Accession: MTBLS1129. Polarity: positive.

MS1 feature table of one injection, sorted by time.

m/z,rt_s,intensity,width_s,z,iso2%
445.009,174,8.0e3,2,2,-
583.796,175,1.5e4,3,2,-
423.257,175,1.4e4,2,2,-
553.328,175,1.1e4,2,2,-
583.541,175,1.0e4,2,2,-
112.978,175,1.3e4,119,-,-
592.635,175,6.2e3,2,3,-
572.808,175,9.3e3,3,2,-
750.870,175,5.6e3,2,2,-
394.860,176,5.5e3,2,-,-
564.321,176,4.9e4,2,2,-
304.211,176,9.2e3,2,-,-
389.532,176,6.7e3,1,-,-
483.759,176,6.3e3,2,-,-
477.918,176,6.2e3,3,3,-
532.618,176,2.4e4,2,3,-
813.375,176,7.2e3,2,2,-
620.796,177,7.2e3,2,-,-
605.355,177,6.7e3,2,1,-
565.329,177,6.1e3,3,-,-
400.243,177,2.2e4,2,3,-
610.844,177,1.5e4,2,1,-
434.716,177,8.6e3,3,-,-
272.933,177,7.4e3,5,-,-
434.220,177,5.0e4,2,1,-
433.967,177,4.8e4,2,2,-
578.283,177,2.2e4,4,3,-
671.812,177,1.7e4,2,2,-
412.880,177,1.5e4,3,3,-
460.862,177,8.9e3,2,3,-
345.895,177,7.0e3,1,-,-
443.702,177,6.3e3,3,-,-
443.454,177,5.6e3,2,2,-
515.303,177,5.5e3,3,2,-
571.327,178,8.5e3,2,2,-
516.735,178,7.0e3,2,2,-
535.709,178,6.6e3,2,-,-
357.478,178,5.7e3,2,-,-
564.358,178,2.4e4,2,1,-
569.312,178,1.4e4,2,-,-
